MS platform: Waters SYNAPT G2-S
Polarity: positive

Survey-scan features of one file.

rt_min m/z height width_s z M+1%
12.87 946.790 2.8e2 6 - -
12.87 723.507 2.2e2 3 - -
12.88 793.674 4.0e2 8 - -
12.88 304.302 3.8e2 8 - -
12.88 885.718 3.2e2 9 - -
12.88 441.301 2.6e2 3 - -
12.88 969.728 2.6e2 6 - -
12.88 604.604 2.4e2 4 - -
12.89 791.576 4.3e2 2 - -
12.90 766.534 5.2e2 9 - -
12.90 725.514 3.6e2 7 - -
12.90 449.380 3.4e2 5 - -
12.90 629.603 3.1e2 6 - -
12.90 804.607 3.0e2 8 - -
12.91 458.348 3.4e2 3 - -
12.91 281.248 3.2e2 4 - -
12.91 901.687 2.2e2 9 - -
12.91 603.316 5.8e2 7 - -
12.91 913.739 4.3e2 2 - -
12.91 467.299 3.6e2 10 - -
12.91 790.652 3.6e2 5 - -
12.91 342.307 3.5e2 4 - -
12.91 331.224 3.4e2 2 - -
12.91 794.680 3.0e2 6 - -
12.91 643.560 5.1e2 5 - -
12.91 927.529 4.2e2 1 - -
12.91 716.523 3.9e2 4 - -
12.91 773.528 3.2e2 3 - -
12.91 816.561 2.2e2 2 - -
12.92 591.497 5.4e2 2 - -
12.92 512.417 4.6e2 11 - -
12.92 546.397 4.0e2 6 - -
12.92 883.706 3.6e2 2 - -
12.92 934.543 3.5e2 3 - -
12.92 722.511 3.5e2 2 - -
12.92 413.325 3.5e2 3 - -
12.92 651.540 3.5e2 3 - -
12.92 329.318 3.4e2 1 - -
12.92 479.396 3.3e2 2 - -
12.92 841.570 3.0e2 3 - -
12.92 639.392 2.9e2 1 - -
12.92 955.681 2.6e2 2 - -
12.92 576.570 2.6e2 2 - -
12.92 183.194 2.4e2 2 - -
12.92 811.567 2.2e2 4 - -
12.92 912.733 4.7e2 5 - -
12.92 787.587 4.1e2 2 - -
12.92 776.570 3.8e2 3 - -
12.92 600.473 3.5e2 2 - -
12.92 955.750 3.4e2 6 - -
12.92 628.611 3.0e2 4 - -
12.92 887.552 2.7e2 3 - -
12.92 931.742 2.4e2 1 - -
12.93 912.553 4.8e2 2 - -
12.93 945.718 4.7e2 4 - -
12.93 634.451 4.6e2 7 - -
12.93 644.488 3.4e2 3 - -
12.93 343.299 3.4e2 1 - -
12.93 925.719 3.1e2 2 - -
12.93 767.538 3.0e2 8 - -
12.93 820.597 2.4e2 4 - -
12.93 579.528 5.0e2 2 - -
12.93 511.690 4.5e2 6 - -
12.93 909.543 4.3e2 2 - -
12.93 133.086 3.1e2 3 - -
12.93 339.291 2.6e2 4 - -
12.93 413.290 2.6e2 3 - -
12.93 497.424 2.5e2 5 - -
12.93 526.430 2.4e2 4 - -
12.93 722.503 3.9e2 12 - -
12.93 663.463 3.2e2 4 - -
12.93 576.506 3.1e2 10 - -
12.93 788.586 2.6e2 8 - -
12.93 619.314 2.2e2 6 - -
12.94 678.476 5.0e2 2 - -
12.94 449.372 3.8e2 7 - -
12.94 630.615 3.4e2 4 - -
12.94 371.327 2.9e2 4 - -
12.94 797.604 2.7e2 2 - -
12.94 1042.349 2.7e2 8 - -
12.94 361.366 2.2e2 4 - -
12.94 467.369 4.6e2 2 - -
12.94 766.535 4.6e2 5 - -
12.94 900.677 3.7e2 2 - -
12.94 351.255 3.6e2 6 - -
12.94 639.385 3.6e2 7 - -
12.94 439.322 3.1e2 4 - -
12.94 363.309 2.9e2 3 - -
12.94 177.128 2.6e2 3 - -
12.94 279.229 2.6e2 2 - -
12.95 301.285 5.1e2 16 - -
12.95 603.322 4.6e2 2 - -
12.95 551.498 4.4e2 4 - -
12.95 441.318 4.4e2 5 - -
12.95 383.310 4.2e2 3 - -
12.95 324.326 3.9e2 7 - -
12.95 798.627 3.4e2 4 - -
12.95 937.571 3.3e2 6 - -
12.95 901.708 2.8e2 4 - -
12.95 928.688 2.5e2 2 - -
